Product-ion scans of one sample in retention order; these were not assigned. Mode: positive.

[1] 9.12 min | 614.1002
m/e | I(rel)
99.085 | 240
115.081 | 225
117.095 | 999
133.090 | 261
144.082 | 240
157.125 | 213
175.136 | 568
177.119 | 249
186.129 | 214
233.178 | 222
331.213 | 233
349.186 | 351
355.073 | 661
356.075 | 252
371.241 | 236
389.250 | 796
407.227 | 221
447.290 | 831
465.268 | 280
476.297 | 312
505.333 | 526
523.310 | 278
563.376 | 492
581.352 | 402
610.731 | 272
611.066 | 233
611.390 | 619
611.891 | 456

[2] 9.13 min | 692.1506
m/e | I(rel)
87.050 | 216
89.065 | 372
99.086 | 581
115.081 | 483
117.096 | 999
133.091 | 805
144.081 | 266
157.126 | 367
175.138 | 939
177.117 | 484
233.175 | 242
331.213 | 238
389.251 | 508
391.237 | 208
405.248 | 229
433.271 | 386
447.293 | 373
505.338 | 321
563.371 | 287
621.419 | 286
623.399 | 218
634.095 | 273
637.418 | 256
639.396 | 269
681.435 | 242
683.427 | 221
688.778 | 328
689.436 | 210

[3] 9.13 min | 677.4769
m/e | I(rel)
87.049 | 395
89.065 | 606
99.085 | 774
108.090 | 307
115.082 | 369
117.096 | 973
133.090 | 999
157.126 | 365
166.096 | 289
175.137 | 958
177.118 | 400
233.178 | 305
371.241 | 300
377.218 | 278
389.247 | 359
405.249 | 285
421.240 | 328
435.258 | 274
463.290 | 337
581.353 | 349
595.381 | 281
621.419 | 273
623.399 | 303
637.409 | 327
639.395 | 267
667.423 | 347
674.108 | 395
674.441 | 463

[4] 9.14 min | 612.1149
m/e | I(rel)
87.049 | 295
99.085 | 270
117.096 | 999
133.091 | 439
144.082 | 168
157.127 | 176
175.139 | 428
177.116 | 201
223.067 | 193
233.178 | 171
313.204 | 280
327.207 | 164
331.215 | 423
349.185 | 310
355.073 | 441
356.074 | 167
371.246 | 306
389.254 | 669
407.226 | 325
418.255 | 249
447.294 | 790
465.266 | 304
476.297 | 176
505.336 | 613
563.373 | 375
581.355 | 335
610.061 | 809
610.395 | 524

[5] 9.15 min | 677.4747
m/e | I(rel)
87.049 | 354
89.065 | 534
99.085 | 441
115.081 | 380
117.096 | 999
133.091 | 797
144.079 | 332
157.126 | 438
175.137 | 753
177.117 | 558
349.183 | 235
363.200 | 344
391.232 | 268
419.264 | 211
435.255 | 232
447.291 | 270
449.274 | 228
463.289 | 341
505.331 | 298
537.325 | 209
563.373 | 203
565.357 | 207
593.389 | 289
637.415 | 220
639.389 | 234
653.411 | 281
674.440 | 240
674.777 | 240

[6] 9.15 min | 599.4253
m/e | I(rel)
87.051 | 271
89.066 | 274
99.085 | 308
115.080 | 324
117.095 | 996
133.090 | 456
157.110 | 234
175.137 | 702
233.177 | 266
305.159 | 336
313.203 | 420
331.211 | 450
371.242 | 303
389.253 | 999
390.257 | 266
396.243 | 352
421.243 | 433
425.263 | 294
447.296 | 872
448.297 | 460
479.285 | 244
483.307 | 272
505.337 | 730
537.325 | 234
541.350 | 247
563.372 | 539
595.365 | 518
596.383 | 274

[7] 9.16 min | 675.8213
m/e | I(rel)
87.050 | 433
89.065 | 431
99.087 | 331
115.080 | 229
117.095 | 999
133.090 | 921
144.080 | 280
157.128 | 263
166.096 | 200
175.137 | 614
177.116 | 550
233.177 | 379
391.229 | 217
419.257 | 213
447.293 | 407
477.306 | 210
505.332 | 263
521.331 | 214
535.344 | 219
563.376 | 225
565.358 | 225
579.373 | 239
623.396 | 243
637.416 | 208
651.424 | 219
667.425 | 201
673.425 | 244
674.112 | 278

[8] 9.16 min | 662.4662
m/e | I(rel)
87.049 | 187
89.065 | 279
99.086 | 321
115.079 | 227
117.096 | 999
133.090 | 599
157.128 | 506
175.137 | 501
177.116 | 366
233.178 | 228
363.199 | 200
377.218 | 186
391.229 | 190
419.263 | 270
435.261 | 265
447.283 | 215
463.285 | 228
505.327 | 312
507.318 | 193
535.348 | 188
565.359 | 227
593.387 | 228
621.422 | 194
623.385 | 182
639.403 | 190
659.427 | 475
659.766 | 471
660.104 | 232

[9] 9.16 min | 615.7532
m/e | I(rel)
87.049 | 247
117.096 | 842
133.090 | 256
144.077 | 237
157.127 | 289
175.137 | 680
177.119 | 277
233.179 | 343
255.163 | 231
313.200 | 518
331.211 | 622
349.186 | 332
360.215 | 351
371.243 | 256
389.250 | 947
407.226 | 287
418.253 | 360
429.283 | 313
447.291 | 649
465.264 | 309
476.299 | 432
505.334 | 999
506.348 | 237
523.308 | 245
563.370 | 475
564.385 | 283
581.352 | 341
613.443 | 244

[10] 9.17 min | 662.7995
m/e | I(rel)
87.050 | 362
89.065 | 682
99.086 | 504
115.080 | 370
117.096 | 999
133.090 | 925
144.082 | 304
157.128 | 535
175.137 | 980
177.117 | 542
233.180 | 503
363.203 | 292
389.251 | 686
391.227 | 315
405.250 | 517
421.246 | 325
435.260 | 291
447.293 | 529
505.334 | 341
507.315 | 297
609.378 | 435
623.394 | 400
637.420 | 290
651.432 | 358
653.415 | 358
659.429 | 384
659.771 | 615
660.099 | 455

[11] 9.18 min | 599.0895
m/e | I(rel)
99.085 | 306
115.080 | 300
117.095 | 999
133.091 | 327
157.108 | 248
157.127 | 302
175.137 | 596
177.117 | 252
186.131 | 264
233.178 | 258
313.198 | 505
331.209 | 312
363.203 | 341
389.254 | 959
396.240 | 285
421.242 | 316
425.268 | 260
429.286 | 306
447.291 | 559
479.277 | 365
483.308 | 302
503.318 | 254
505.335 | 502
537.324 | 306
563.380 | 559
595.369 | 557
595.719 | 646
596.064 | 399

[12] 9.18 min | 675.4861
m/e | I(rel)
89.066 | 342
99.084 | 216
115.080 | 369
117.096 | 999
133.090 | 541
144.081 | 264
157.128 | 218
166.095 | 196
175.137 | 686
177.115 | 368
233.177 | 270
313.200 | 200
331.210 | 172
389.254 | 440
447.294 | 465
455.276 | 176
481.261 | 253
505.337 | 251
513.322 | 173
549.362 | 194
563.376 | 278
571.353 | 174
597.349 | 181
621.421 | 210
672.740 | 246
673.070 | 198
673.440 | 240
673.770 | 335

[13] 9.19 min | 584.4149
m/e | I(rel)
99.086 | 118
115.080 | 196
117.095 | 439
133.093 | 222
151.088 | 179
157.108 | 181
175.136 | 204
299.142 | 339
301.156 | 999
313.198 | 287
319.174 | 133
331.210 | 238
374.231 | 129
377.216 | 191
389.253 | 674
390.259 | 130
432.274 | 139
435.260 | 247
447.293 | 632
448.297 | 143
493.294 | 182
505.339 | 383
551.344 | 162
563.378 | 360
581.050 | 187
581.379 | 125
582.376 | 204
582.875 | 204

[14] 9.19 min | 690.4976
m/e | I(rel)
99.086 | 159
115.080 | 142
117.096 | 430
133.090 | 196
157.129 | 107
166.096 | 96
175.137 | 168
177.118 | 154
233.178 | 217
389.250 | 244
447.297 | 249
503.316 | 122
505.334 | 231
506.328 | 105
563.379 | 261
564.346 | 89
564.373 | 90
583.335 | 114
593.373 | 93
621.418 | 185
641.369 | 131
664.438 | 106
664.773 | 90
680.452 | 90
687.425 | 193
688.113 | 791
688.446 | 999
688.779 | 543

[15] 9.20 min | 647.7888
m/e | I(rel)
87.050 | 349
89.065 | 243
99.086 | 338
115.080 | 455
117.096 | 999
133.091 | 484
151.091 | 212
157.127 | 378
175.138 | 493
177.116 | 381
233.178 | 242
389.253 | 382
391.239 | 219
405.246 | 203
419.264 | 229
421.240 | 207
447.294 | 326
477.302 | 273
493.297 | 187
505.327 | 253
563.382 | 280
579.375 | 191
593.388 | 218
623.398 | 287
637.416 | 201
644.753 | 333
645.093 | 265
645.425 | 291

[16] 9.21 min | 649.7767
m/e | I(rel)
87.050 | 312
89.065 | 484
99.085 | 314
115.079 | 287
117.096 | 999
133.090 | 579
157.128 | 407
175.137 | 520
177.115 | 454
313.204 | 220
347.205 | 234
389.250 | 352
391.239 | 241
403.254 | 337
407.185 | 224
419.265 | 325
447.294 | 423
477.295 | 233
505.334 | 374
535.346 | 244
563.377 | 383
565.354 | 256
579.372 | 284
621.418 | 220
637.409 | 214
646.745 | 293
647.079 | 303
647.433 | 268

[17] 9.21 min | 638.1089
m/e | I(rel)
81.037 | 65
87.049 | 112
99.086 | 64
103.043 | 58
115.081 | 101
117.096 | 172
133.088 | 88
157.125 | 66
175.138 | 184
313.197 | 88
363.162 | 72
389.254 | 131
421.201 | 52
447.296 | 133
454.286 | 55
505.336 | 128
506.344 | 63
512.315 | 59
563.376 | 86
599.367 | 55
603.410 | 50
621.411 | 63
634.403 | 52
634.752 | 782
635.090 | 999
635.424 | 601
635.754 | 286
636.089 | 166

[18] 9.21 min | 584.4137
m/e | I(rel)
87.050 | 314
117.096 | 813
133.090 | 373
157.111 | 258
157.127 | 618
175.136 | 854
233.178 | 351
299.142 | 358
301.158 | 841
313.203 | 375
377.217 | 282
387.239 | 267
389.257 | 719
403.252 | 292
432.268 | 336
447.293 | 862
448.305 | 444
461.294 | 377
490.319 | 290
493.302 | 496
505.337 | 999
519.330 | 351
551.342 | 451
563.385 | 438
581.045 | 499
581.389 | 475
582.045 | 280
582.872 | 360

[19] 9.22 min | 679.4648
m/e | I(rel)
87.050 | 376
99.085 | 267
108.091 | 190
115.081 | 340
117.097 | 999
133.092 | 365
144.082 | 220
157.128 | 340
175.137 | 535
233.178 | 269
313.199 | 216
331.212 | 300
371.243 | 258
389.253 | 583
447.293 | 568
455.277 | 210
484.299 | 195
491.327 | 200
505.335 | 568
513.316 | 311
542.341 | 328
563.379 | 420
571.354 | 216
597.348 | 255
600.378 | 217
621.416 | 416
655.387 | 309
677.410 | 266

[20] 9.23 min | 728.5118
m/e | I(rel)
87.050 | 163
99.086 | 268
115.081 | 232
117.096 | 811
133.091 | 210
157.110 | 318
175.137 | 561
177.119 | 108
186.128 | 267
233.178 | 313
313.201 | 276
331.210 | 330
371.242 | 178
389.253 | 650
390.259 | 119
429.281 | 111
447.295 | 999
448.296 | 205
505.337 | 783
506.340 | 246
561.364 | 128
563.378 | 620
564.383 | 243
621.421 | 505
622.424 | 195
679.461 | 430
680.464 | 141
725.461 | 109

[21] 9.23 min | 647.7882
m/e | I(rel)
87.050 | 231
89.065 | 235
99.086 | 520
115.080 | 237
117.095 | 999
133.092 | 797
157.126 | 464
175.138 | 749
177.117 | 392
233.178 | 545
371.240 | 259
389.253 | 503
393.208 | 333
447.294 | 671
451.256 | 257
469.285 | 297
491.321 | 332
505.339 | 434
563.378 | 508
593.389 | 243
609.388 | 250
621.422 | 380
625.377 | 271
639.396 | 271
644.417 | 358
644.760 | 427
645.084 | 252
645.418 | 284

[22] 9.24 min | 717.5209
m/e | I(rel)
87.049 | 178
89.066 | 134
99.086 | 365
108.091 | 154
115.080 | 367
117.096 | 999
133.091 | 202
157.126 | 270
175.137 | 581
186.129 | 166
233.178 | 371
313.202 | 275
331.214 | 180
371.244 | 138
389.253 | 708
390.259 | 135
447.295 | 651
448.300 | 148
505.337 | 496
563.378 | 456
564.385 | 145
621.420 | 362
664.106 | 213
664.438 | 178
679.462 | 238
680.461 | 135
713.807 | 166
714.470 | 131

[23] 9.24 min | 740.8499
m/e | I(rel)
87.049 | 231
89.065 | 490
99.086 | 508
115.080 | 240
117.097 | 920
133.091 | 960
144.081 | 327
157.128 | 305
175.137 | 999
177.117 | 318
188.107 | 230
233.178 | 229
291.221 | 200
389.238 | 232
405.250 | 215
421.237 | 193
477.298 | 207
505.334 | 197
551.338 | 190
609.390 | 189
681.434 | 198
682.794 | 210
688.451 | 210
695.453 | 207
697.434 | 201
725.469 | 262
737.481 | 278
738.484 | 225

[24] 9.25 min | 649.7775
m/e | I(rel)
87.049 | 430
89.065 | 318
99.086 | 332
117.095 | 999
133.090 | 624
157.126 | 280
175.136 | 634
177.118 | 302
233.179 | 358
331.211 | 318
371.243 | 325
375.235 | 257
389.252 | 844
393.211 | 461
411.251 | 254
440.269 | 262
447.295 | 955
448.295 | 264
451.257 | 263
469.288 | 249
491.317 | 217
498.311 | 255
505.332 | 808
556.350 | 282
563.378 | 734
585.876 | 219
621.421 | 386
625.376 | 320

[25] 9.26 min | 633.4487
m/e | I(rel)
87.050 | 421
89.065 | 407
99.086 | 330
117.096 | 999
133.090 | 744
144.081 | 254
157.126 | 279
175.137 | 722
177.117 | 465
233.177 | 474
331.210 | 462
349.187 | 390
361.223 | 267
389.251 | 696
391.233 | 338
407.229 | 323
433.280 | 360
447.292 | 918
465.272 | 259
477.301 | 264
505.335 | 688
507.321 | 251
563.375 | 450
581.353 | 368
621.419 | 464
630.412 | 360
631.912 | 617

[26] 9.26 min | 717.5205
m/e | I(rel)
87.050 | 237
99.085 | 331
108.091 | 196
115.080 | 557
117.096 | 999
133.089 | 226
157.109 | 269
157.127 | 283
175.137 | 698
233.178 | 486
291.221 | 178
313.202 | 316
331.211 | 304
371.243 | 174
389.253 | 607
447.295 | 734
505.341 | 685
506.341 | 187
563.379 | 417
621.418 | 390
622.418 | 160
658.112 | 188
664.099 | 209
664.433 | 187
679.463 | 356
713.805 | 752
714.143 | 484
714.475 | 273

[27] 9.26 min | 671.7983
m/e | I(rel)
81.039 | 66
87.049 | 141
99.086 | 148
115.079 | 62
117.096 | 353
133.091 | 165
157.124 | 110
175.137 | 147
233.179 | 88
389.253 | 139
419.222 | 61
447.291 | 135
461.296 | 67
477.275 | 57
505.330 | 96
563.373 | 110
621.415 | 61
623.396 | 68
649.431 | 193
649.771 | 202
650.099 | 66
650.432 | 56
667.417 | 60
668.411 | 72
668.759 | 161
669.098 | 150
669.435 | 999
669.936 | 711

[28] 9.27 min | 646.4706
m/e | I(rel)
87.050 | 264
115.081 | 285
117.096 | 928
133.092 | 253
144.083 | 222
175.137 | 579
177.116 | 243
233.179 | 301
313.203 | 227
331.210 | 253
371.237 | 224
389.251 | 498
393.211 | 472
411.249 | 238
440.270 | 266
447.294 | 736
448.301 | 277
451.252 | 231
505.337 | 612
527.331 | 234
563.375 | 712
567.341 | 269
621.420 | 505
625.378 | 459
643.414 | 263
644.086 | 961
644.419 | 999
644.756 | 751

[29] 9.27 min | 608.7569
m/e | I(rel)
87.048 | 126
99.085 | 91
103.044 | 82
115.080 | 166
117.096 | 253
133.090 | 133
175.137 | 180
177.117 | 87
233.176 | 130
313.202 | 159
331.210 | 114
380.254 | 73
389.247 | 125
391.194 | 83
391.231 | 81
445.284 | 101
447.293 | 254
449.239 | 95
491.322 | 75
505.338 | 175
507.289 | 77
563.369 | 139
565.332 | 81
605.403 | 698
605.736 | 999
606.067 | 592
606.408 | 282
606.743 | 72

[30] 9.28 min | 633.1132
m/e | I(rel)
87.049 | 373
89.065 | 238
99.086 | 492
115.080 | 288
117.096 | 999
133.091 | 390
144.081 | 401
157.127 | 312
175.137 | 874
177.118 | 255
233.179 | 277
313.202 | 347
331.209 | 265
349.185 | 461
371.242 | 263
389.251 | 892
407.228 | 400
447.294 | 975
465.268 | 275
491.323 | 238
505.333 | 886
523.310 | 294
534.341 | 240
563.378 | 714
581.355 | 356
621.420 | 551
629.746 | 466
630.079 | 398

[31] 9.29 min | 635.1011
m/e | I(rel)
89.065 | 313
117.096 | 857
133.091 | 350
157.126 | 311
175.138 | 491
177.117 | 210
233.177 | 243
313.203 | 482
331.210 | 354
349.189 | 472
371.243 | 326
389.250 | 868
407.226 | 282
418.258 | 342
447.291 | 999
448.297 | 240
465.272 | 276
476.299 | 346
505.333 | 938
506.340 | 267
523.308 | 263
563.377 | 921
581.351 | 312
621.414 | 616
622.422 | 285
631.906 | 239
632.159 | 224
632.411 | 344

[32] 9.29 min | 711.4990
m/e | I(rel)
87.050 | 252
89.065 | 453
99.085 | 422
115.080 | 410
117.096 | 999
133.091 | 643
144.082 | 310
157.126 | 348
175.138 | 451
177.116 | 395
233.177 | 217
391.233 | 204
418.255 | 190
447.288 | 283
493.302 | 196
507.317 | 202
565.355 | 200
593.382 | 284
623.398 | 206
637.411 | 184
651.430 | 296
667.421 | 210
681.438 | 232
695.456 | 321
697.444 | 217
708.130 | 196
708.459 | 418
709.470 | 325

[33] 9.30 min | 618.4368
m/e | I(rel)
89.065 | 377
99.086 | 499
117.096 | 910
133.090 | 607
157.126 | 403
175.137 | 654
177.117 | 349
233.177 | 340
305.162 | 298
313.201 | 330
331.214 | 415
363.199 | 312
371.249 | 364
389.256 | 753
396.243 | 323
421.247 | 397
425.264 | 404
433.281 | 337
447.294 | 999
454.285 | 378
479.282 | 368
483.308 | 273
505.337 | 840
512.326 | 403
563.379 | 512
595.376 | 410
615.069 | 289
615.405 | 296

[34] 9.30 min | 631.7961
m/e | I(rel)
115.081 | 202
117.096 | 873
133.091 | 316
157.127 | 246
175.137 | 571
177.117 | 227
233.178 | 213
313.203 | 272
331.210 | 414
349.186 | 357
371.241 | 237
389.250 | 860
407.230 | 296
418.257 | 250
447.292 | 800
448.298 | 253
465.269 | 234
476.296 | 216
505.332 | 677
506.335 | 226
523.303 | 221
563.373 | 551
581.357 | 366
621.419 | 493
628.715 | 233
629.411 | 921
629.743 | 999
630.081 | 786

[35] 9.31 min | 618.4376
m/e | I(rel)
87.051 | 298
89.066 | 329
115.080 | 289
117.096 | 999
133.090 | 429
157.128 | 398
175.137 | 669
177.117 | 237
233.179 | 371
305.160 | 271
313.203 | 266
331.213 | 343
363.200 | 360
367.220 | 256
371.244 | 272
389.254 | 615
396.243 | 320
421.242 | 382
447.294 | 852
454.286 | 246
479.285 | 240
483.304 | 255
505.336 | 767
537.325 | 254
563.378 | 556
595.369 | 282
615.403 | 260
615.742 | 294

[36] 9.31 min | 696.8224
m/e | I(rel)
87.050 | 335
89.064 | 354
99.085 | 514
115.080 | 315
117.096 | 999
133.090 | 928
144.083 | 299
157.126 | 421
175.137 | 687
177.117 | 443
233.178 | 273
363.200 | 251
391.232 | 266
405.251 | 299
419.265 | 246
435.260 | 253
447.284 | 303
449.275 | 299
463.287 | 324
505.333 | 258
521.330 | 264
579.374 | 269
637.415 | 323
667.427 | 313
681.442 | 312
683.411 | 264
693.462 | 292
693.792 | 377

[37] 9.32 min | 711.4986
m/e | I(rel)
87.050 | 341
89.065 | 310
99.085 | 431
115.080 | 434
117.096 | 999
133.090 | 590
144.081 | 369
151.091 | 214
157.127 | 671
175.137 | 874
177.117 | 529
188.108 | 225
233.179 | 458
389.248 | 348
447.295 | 476
477.298 | 270
505.327 | 429
521.331 | 218
535.341 | 255
563.377 | 274
621.421 | 245
651.418 | 236
667.430 | 255
679.458 | 259
695.456 | 273
708.133 | 394
708.462 | 413
709.457 | 396

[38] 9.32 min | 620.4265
m/e | I(rel)
87.050 | 187
99.086 | 330
117.097 | 755
133.090 | 276
157.125 | 245
175.137 | 495
186.128 | 233
233.179 | 263
305.159 | 217
313.202 | 363
331.214 | 202
363.203 | 264
371.245 | 386
380.247 | 182
389.253 | 670
396.243 | 219
409.268 | 173
421.244 | 427
425.264 | 274
447.293 | 999
448.302 | 166
454.288 | 341
483.307 | 209
505.338 | 690
506.341 | 180
537.326 | 193
563.379 | 500
595.367 | 299

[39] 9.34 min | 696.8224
m/e | I(rel)
87.051 | 405
89.065 | 250
99.086 | 275
115.081 | 300
117.097 | 999
133.091 | 503
144.083 | 326
157.127 | 358
166.093 | 217
175.137 | 800
177.117 | 397
233.178 | 407
377.218 | 202
389.253 | 368
433.280 | 245
447.295 | 340
477.306 | 215
491.306 | 218
505.332 | 316
535.349 | 259
563.374 | 314
621.415 | 208
625.375 | 239
665.445 | 208
679.459 | 220
693.456 | 383
693.793 | 308
694.124 | 204

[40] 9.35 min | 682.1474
m/e | I(rel)
87.050 | 456
89.066 | 432
99.086 | 382
115.081 | 379
117.096 | 999
133.091 | 557
157.127 | 422
175.138 | 930
177.117 | 386
233.177 | 403
361.221 | 283
389.251 | 353
391.230 | 331
405.249 | 320
447.292 | 312
463.291 | 377
535.345 | 326
563.370 | 330
579.374 | 326
593.390 | 285
623.396 | 329
637.416 | 310
651.426 | 301
667.427 | 371
678.778 | 506
679.115 | 478
679.446 | 629
679.689 | 320

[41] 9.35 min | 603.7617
m/e | I(rel)
87.049 | 274
99.086 | 222
117.096 | 816
133.091 | 445
151.091 | 230
157.126 | 297
175.137 | 613
186.128 | 298
233.177 | 290
313.201 | 349
319.177 | 273
331.214 | 444
371.244 | 322
377.216 | 235
389.253 | 719
390.256 | 248
403.254 | 285
432.274 | 373
435.258 | 243
447.293 | 999
461.294 | 250
493.300 | 241
505.335 | 628
548.356 | 233
551.342 | 279
563.380 | 552
600.730 | 299
601.065 | 230

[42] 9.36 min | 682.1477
m/e | I(rel)
87.049 | 484
89.065 | 438
99.086 | 488
115.081 | 546
117.095 | 999
133.091 | 892
157.127 | 572
166.094 | 322
175.138 | 918
177.116 | 474
233.179 | 406
349.185 | 406
389.251 | 439
391.230 | 294
405.249 | 292
435.259 | 298
447.294 | 614
491.316 | 349
505.336 | 475
549.354 | 327
563.376 | 435
595.372 | 290
637.414 | 363
653.411 | 298
667.426 | 329
678.778 | 412
679.114 | 331
679.453 | 681

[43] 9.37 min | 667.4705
m/e | I(rel)
87.050 | 648
89.065 | 439
99.086 | 366
115.081 | 400
117.096 | 999
133.090 | 759
157.128 | 448
175.137 | 869
177.116 | 403
233.179 | 305
347.206 | 265
391.229 | 268
405.247 | 299
447.289 | 266
449.276 | 256
463.292 | 259
477.301 | 277
505.333 | 370
521.333 | 275
535.346 | 246
563.373 | 305
579.368 | 268
609.386 | 256
637.410 | 368
651.431 | 346
664.100 | 437
664.443 | 718
664.775 | 552

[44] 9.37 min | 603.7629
m/e | I(rel)
89.065 | 278
117.096 | 950
133.091 | 375
157.106 | 239
157.129 | 257
175.136 | 599
186.129 | 236
233.177 | 286
313.203 | 296
319.174 | 221
331.212 | 261
371.245 | 230
374.236 | 230
377.219 | 353
380.252 | 289
389.255 | 999
403.250 | 231
429.281 | 225
435.260 | 288
447.293 | 770
448.297 | 262
461.296 | 314
493.300 | 343
505.335 | 834
551.338 | 305
563.376 | 468
600.396 | 524
600.724 | 558

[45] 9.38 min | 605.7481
m/e | I(rel)
99.087 | 321
115.078 | 257
117.096 | 744
133.090 | 329
175.138 | 466
186.128 | 215
255.162 | 243
313.204 | 411
331.211 | 313
351.229 | 331
371.242 | 412
374.230 | 229
377.217 | 334
389.253 | 999
390.259 | 276
403.250 | 305
432.272 | 340
435.259 | 237
447.291 | 842
448.300 | 369
461.292 | 257
490.316 | 370
493.299 | 281
505.339 | 656
506.336 | 286
519.331 | 240
563.377 | 658
603.406 | 246

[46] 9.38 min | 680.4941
m/e | I(rel)
87.049 | 240
89.066 | 322
99.085 | 440
115.081 | 362
117.096 | 999
133.092 | 485
144.081 | 215
157.127 | 430
175.138 | 818
177.118 | 305
233.177 | 442
313.198 | 214
331.214 | 215
389.251 | 497
433.267 | 219
447.293 | 469
491.312 | 260
505.337 | 641
549.352 | 287
563.375 | 562
607.401 | 277
611.364 | 292
621.422 | 371
669.408 | 266
677.414 | 339
678.106 | 641
678.442 | 671
678.775 | 500

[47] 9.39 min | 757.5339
m/e | I(rel)
87.049 | 154
99.086 | 340
115.080 | 227
117.096 | 999
133.090 | 249
157.107 | 331
157.127 | 327
175.138 | 622
177.119 | 150
186.129 | 415
233.178 | 367
313.203 | 337
331.211 | 329
371.241 | 166
389.254 | 731
447.296 | 866
448.299 | 243
505.336 | 853
506.341 | 252
561.360 | 149
563.379 | 752
564.379 | 240
621.419 | 650
622.423 | 239
679.463 | 531
680.464 | 185
737.504 | 476
738.508 | 180

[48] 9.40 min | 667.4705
m/e | I(rel)
87.049 | 488
89.065 | 406
99.087 | 436
115.080 | 441
117.097 | 929
133.091 | 507
144.081 | 312
157.128 | 383
175.137 | 999
177.118 | 425
233.179 | 535
389.251 | 399
393.213 | 419
419.267 | 294
433.281 | 310
447.292 | 697
477.301 | 254
491.321 | 310
505.334 | 494
521.331 | 270
535.346 | 250
563.381 | 416
621.421 | 284
664.102 | 386
664.437 | 382
665.446 | 300

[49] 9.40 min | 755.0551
m/e | I(rel)
87.049 | 174
99.086 | 310
115.080 | 243
117.096 | 999
133.090 | 173
157.110 | 359
157.126 | 462
175.138 | 979
177.117 | 146
186.128 | 365
233.179 | 459
313.201 | 244
331.212 | 307
371.243 | 168
389.254 | 708
447.295 | 830
448.298 | 216
505.337 | 669
506.339 | 209
563.379 | 680
564.377 | 187
621.417 | 611
622.422 | 203
679.462 | 437
680.466 | 234
698.128 | 165
737.503 | 320
751.819 | 195

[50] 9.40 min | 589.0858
m/e | I(rel)
89.064 | 193
99.086 | 319
117.095 | 719
157.128 | 178
175.138 | 416
233.176 | 222
313.203 | 335
331.213 | 358
333.191 | 204
371.243 | 225
381.241 | 181
389.254 | 739
390.257 | 191
391.233 | 386
410.261 | 209
429.283 | 186
447.298 | 999
448.304 | 178
449.274 | 307
497.320 | 265
505.338 | 706
506.341 | 267
507.321 | 391
563.381 | 421
565.356 | 244
585.718 | 238
586.054 | 298
587.548 | 462

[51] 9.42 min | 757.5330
m/e | I(rel)
87.050 | 130
99.085 | 208
115.081 | 185
117.096 | 749
157.108 | 322
157.126 | 283
175.137 | 641
186.128 | 401
215.149 | 212
233.179 | 379
291.219 | 124
313.201 | 220
331.212 | 281
371.243 | 174
389.253 | 701
390.256 | 175
447.296 | 999
448.296 | 192
505.336 | 824
506.338 | 177
563.377 | 643
564.383 | 201
621.420 | 542
622.422 | 212
679.461 | 522
680.463 | 219
737.503 | 334
738.506 | 193

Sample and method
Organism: Mus musculus
MS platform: impact
Treatment: uninfected control
Infection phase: post
Time: day 49 post-infection
Latitude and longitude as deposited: 32.84 N, 117.26 W
Extract: 50% methanol
Method: LC-MS C18 positive ESI, maXis Impact
Material: feces
Health: healthy
MassIVE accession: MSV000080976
